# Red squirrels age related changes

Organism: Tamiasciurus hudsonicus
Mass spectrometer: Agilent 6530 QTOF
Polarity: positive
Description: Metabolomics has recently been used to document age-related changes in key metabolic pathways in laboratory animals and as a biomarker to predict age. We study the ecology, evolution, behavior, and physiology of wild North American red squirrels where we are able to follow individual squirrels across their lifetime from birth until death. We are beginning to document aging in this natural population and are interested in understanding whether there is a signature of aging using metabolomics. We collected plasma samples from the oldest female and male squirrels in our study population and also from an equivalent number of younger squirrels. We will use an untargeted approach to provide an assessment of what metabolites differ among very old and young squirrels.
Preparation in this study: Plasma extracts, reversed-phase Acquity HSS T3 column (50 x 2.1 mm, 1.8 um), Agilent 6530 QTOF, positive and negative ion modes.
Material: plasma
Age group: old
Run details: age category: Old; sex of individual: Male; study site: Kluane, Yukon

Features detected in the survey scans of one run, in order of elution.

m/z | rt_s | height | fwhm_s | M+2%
335.168 | 1366 | 9.7e3 | 5 | -
479.337 | 1366 | 7.3e3 | 5 | 24
330.168 | 1366 | 6.2e3 | 4 | -
475.340 | 1366 | 6.0e3 | 5 | -
434.790 | 1366 | 5.6e3 | 4 | -
303.226 | 1366 | 4.7e3 | 5 | -
627.434 | 1366 | 4.6e3 | 3 | -
294.671 | 1366 | 3.7e3 | 4 | -
360.217 | 1366 | 3.2e3 | 5 | -
647.443 | 1366 | 3.1e3 | 6 | -
477.356 | 1367 | 1.6e4 | 5 | -
325.216 | 1367 | 1.1e4 | 5 | -
463.341 | 1367 | 6.7e3 | 5 | -
160.100 | 1367 | 5.3e3 | 5 | -
449.331 | 1367 | 4.9e3 | 4 | -
341.165 | 1367 | 4.4e3 | 5 | -
366.191 | 1367 | 3.7e3 | 5 | -
491.350 | 1367 | 3.6e3 | 3 | -
489.349 | 1367 | 3.1e3 | 3 | -
334.170 | 1367 | 2.6e3 | 5 | -
467.318 | 1367 | 6.2e3 | 2 | -
180.614 | 1367 | 3.3e3 | 5 | -
635.469 | 1367 | 3.1e3 | 4 | -
428.791 | 1368 | 1.1e4 | 4 | -
625.441 | 1368 | 4.5e3 | 4 | -
550.853 | 1368 | 2.9e3 | 4 | -
413.325 | 1368 | 3.6e3 | 3 | -
445.329 | 1369 | 6.7e3 | 6 | -
589.433 | 1369 | 3.4e3 | 3 | -
616.458 | 1369 | 2.9e3 | 3 | -
530.359 | 1369 | 1.5e4 | 3 | -
491.321 | 1369 | 2.9e3 | 2 | -
488.312 | 1370 | 1.8e4 | 3 | -
252.642 | 1370 | 5.5e3 | 3 | -
223.169 | 1370 | 5.2e3 | 5 | -
468.336 | 1370 | 4.3e3 | 2 | -
521.343 | 1370 | 4.2e3 | 3 | -
417.334 | 1370 | 3.4e3 | 6 | -
318.172 | 1370 | 4.4e3 | 5 | -
994.706 | 1370 | 4.1e3 | 4 | -
622.343 | 1370 | 3.7e3 | 3 | -
511.838 | 1370 | 2.7e3 | 3 | -
496.343 | 1371 | 1.5e4 | 10 | 9
557.363 | 1371 | 9.0e3 | 3 | -
633.310 | 1371 | 7.5e3 | 3 | -
297.658 | 1371 | 6.8e3 | 5 | -
618.328 | 1371 | 4.0e3 | 5 | -
628.371 | 1371 | 3.0e3 | 5 | -
296.658 | 1371 | 3.0e3 | 3 | -
298.658 | 1371 | 2.6e3 | 4 | -
447.345 | 1371 | 4.6e3 | 12 | -
464.371 | 1371 | 3.6e3 | 4 | -
598.387 | 1371 | 3.3e3 | 3 | -
633.468 | 1372 | 1.0e4 | 5 | 46
274.673 | 1372 | 5.0e3 | 4 | -
543.360 | 1372 | 3.3e3 | 3 | -
402.795 | 1372 | 3.1e3 | 3 | -
489.349 | 1372 | 2.9e3 | 5 | -
732.481 | 1373 | 1.3e4 | 3 | 15
379.218 | 1373 | 1.2e4 | 4 | -
551.434 | 1373 | 8.7e3 | 3 | -
393.221 | 1373 | 6.6e3 | 4 | -
678.472 | 1373 | 5.4e3 | 4 | -
168.615 | 1373 | 5.1e3 | 5 | -
253.650 | 1373 | 5.0e3 | 4 | -
341.202 | 1373 | 5.0e3 | 4 | -
700.455 | 1373 | 4.7e3 | 4 | -
492.344 | 1373 | 4.6e3 | 2 | -
399.219 | 1373 | 4.0e3 | 5 | -
416.223 | 1373 | 3.8e3 | 4 | -
365.267 | 1373 | 3.7e3 | 4 | -
493.344 | 1373 | 3.2e3 | 4 | -
605.322 | 1373 | 3.1e3 | 3 | -
411.248 | 1373 | 3.0e3 | 4 | -
503.361 | 1373 | 2.9e3 | 4 | -
804.563 | 1373 | 2.8e3 | 2 | -
425.222 | 1373 | 2.6e3 | 4 | -
338.200 | 1373 | 2.6e3 | 4 | -
354.197 | 1373 | 1.4e4 | 4 | 58
379.221 | 1373 | 1.4e4 | 4 | -
379.278 | 1373 | 9.8e3 | 3 | -
629.438 | 1373 | 4.6e3 | 7 | -
627.446 | 1373 | 3.3e3 | 2 | -
626.456 | 1373 | 3.2e3 | 4 | -
416.227 | 1373 | 3.1e3 | 4 | -
425.231 | 1373 | 2.8e3 | 4 | -
406.181 | 1373 | 2.7e3 | 3 | -
363.187 | 1374 | 1.3e4 | 4 | 39
351.229 | 1374 | 1.3e4 | 4 | -
345.212 | 1374 | 1.2e4 | 4 | -
353.246 | 1374 | 6.6e3 | 3 | -
601.455 | 1374 | 6.0e3 | 4 | -
459.345 | 1374 | 5.8e3 | 8 | -
375.228 | 1374 | 5.4e3 | 4 | -
523.362 | 1374 | 5.1e3 | 4 | -
387.186 | 1374 | 4.6e3 | 4 | -
370.217 | 1374 | 3.6e3 | 3 | -
284.293 | 1374 | 3.1e3 | 3 | -
573.417 | 1374 | 3.1e3 | 3 | -
332.267 | 1374 | 2.7e3 | 3 | -
475.330 | 1374 | 2.6e3 | 3 | -
369.210 | 1374 | 5.1e3 | 4 | -
557.385 | 1374 | 4.7e3 | 3 | -
433.330 | 1374 | 3.2e3 | 7 | -
173.109 | 1374 | 3.2e3 | 4 | -
536.406 | 1376 | 2.9e3 | 4 | -
423.310 | 1377 | 4.1e3 | 3 | -
577.458 | 1377 | 3.0e3 | 3 | -
327.228 | 1377 | 1.6e4 | 3 | -
339.187 | 1377 | 1.5e4 | 4 | -
617.472 | 1377 | 1.2e4 | 6 | -
491.369 | 1377 | 7.1e3 | 4 | -
341.181 | 1377 | 7.0e3 | 3 | -
495.346 | 1377 | 6.6e3 | 9 | -
611.429 | 1377 | 6.0e3 | 8 | -
337.184 | 1377 | 5.8e3 | 4 | -
368.209 | 1377 | 5.3e3 | 4 | -
435.344 | 1377 | 4.6e3 | 4 | -
539.384 | 1377 | 4.4e3 | 3 | -
589.439 | 1377 | 4.4e3 | 8 | -
647.458 | 1377 | 4.3e3 | 4 | -
561.389 | 1377 | 4.1e3 | 3 | -
479.369 | 1377 | 4.1e3 | 2 | -
668.444 | 1377 | 3.4e3 | 3 | -
882.759 | 1377 | 3.4e3 | 5 | -
808.576 | 1377 | 3.2e3 | 4 | 39
637.441 | 1377 | 3.2e3 | 6 | 86
607.450 | 1377 | 3.0e3 | 4 | -
683.441 | 1377 | 3.0e3 | 3 | -
591.448 | 1377 | 2.7e3 | 7 | -
57.070 | 1377 | 2.7e3 | 5 | -
613.444 | 1378 | 1.6e4 | 4 | -
362.236 | 1378 | 1.6e4 | 4 | -
378.204 | 1378 | 1.3e4 | 4 | -
283.263 | 1378 | 1.2e4 | 3 | -
310.311 | 1378 | 8.7e3 | 2 | -
382.293 | 1378 | 8.4e3 | 3 | -
365.296 | 1378 | 7.5e3 | 2 | -
542.330 | 1378 | 7.1e3 | 3 | -
625.444 | 1378 | 7.0e3 | 5 | 46
367.219 | 1378 | 6.8e3 | 4 | -
497.355 | 1378 | 6.2e3 | 8 | -
519.348 | 1378 | 4.8e3 | 3 | -
384.206 | 1378 | 4.7e3 | 4 | -
451.240 | 1378 | 4.6e3 | 4 | -
410.212 | 1378 | 4.6e3 | 3 | -
597.438 | 1378 | 4.5e3 | 5 | -
780.548 | 1378 | 4.1e3 | 4 | -
619.457 | 1378 | 3.9e3 | 2 | -
541.384 | 1378 | 3.3e3 | 4 | -
567.392 | 1378 | 3.1e3 | 3 | -
634.459 | 1378 | 3.1e3 | 4 | -
515.382 | 1378 | 3.1e3 | 2 | -
806.564 | 1378 | 2.9e3 | 3 | -
337.271 | 1378 | 1.2e4 | 2 | -
643.420 | 1378 | 5.0e3 | 5 | -
632.349 | 1378 | 4.0e3 | 3 | -
383.308 | 1378 | 3.1e3 | 4 | -
648.567 | 1378 | 3.0e3 | 3 | -
181.622 | 1378 | 2.9e3 | 4 | -
405.237 | 1378 | 2.8e3 | 4 | -
436.805 | 1379 | 1.1e4 | 3 | -
510.365 | 1379 | 6.9e3 | 3 | -
295.678 | 1380 | 1.3e4 | 4 | -
304.663 | 1380 | 3.6e3 | 3 | -
389.201 | 1380 | 3.1e3 | 6 | -
619.473 | 1380 | 2.6e3 | 8 | -
571.873 | 1380 | 2.6e3 | 3 | -
349.273 | 1380 | 4.7e3 | 6 | -
473.354 | 1380 | 2.9e3 | 10 | -
243.210 | 1381 | 8.5e3 | 3 | -
181.121 | 1381 | 3.4e3 | 3 | -
195.137 | 1381 | 3.1e3 | 3 | -
167.099 | 1381 | 2.7e3 | 2 | -
482.354 | 1381 | 2.6e3 | 6 | -
393.295 | 1381 | 4.2e3 | 5 | -
393.300 | 1382 | 4.0e3 | 15 | -
167.006 | 1382 | 2.7e3 | 5 | -
578.422 | 1382 | 4.6e3 | 3 | -
309.210 | 1382 | 3.2e3 | 4 | -
467.248 | 1383 | 4.2e3 | 3 | -
468.356 | 1383 | 3.1e3 | 4 | -
409.239 | 1383 | 8.4e3 | 4 | 50
625.442 | 1383 | 5.9e3 | 4 | -
167.009 | 1383 | 3.0e3 | 23 | -
353.245 | 1384 | 5.4e3 | 4 | -
358.308 | 1384 | 4.0e3 | 3 | -
390.224 | 1384 | 3.9e3 | 3 | -
451.372 | 1384 | 3.4e3 | 3 | -
518.335 | 1384 | 2.7e3 | 5 | -
608.997 | 1384 | 2.6e3 | 23 | -
347.228 | 1384 | 1.4e4 | 4 | -
367.197 | 1384 | 7.3e3 | 3 | -
366.205 | 1384 | 4.4e3 | 3 | -
174.117 | 1384 | 3.9e3 | 3 | -
618.474 | 1384 | 3.4e3 | 7 | -
363.201 | 1384 | 2.7e3 | 4 | -
523.374 | 1385 | 5.0e3 | 10 | -
116.986 | 1385 | 4.9e3 | 13 | -
337.273 | 1385 | 9.4e3 | 4 | -
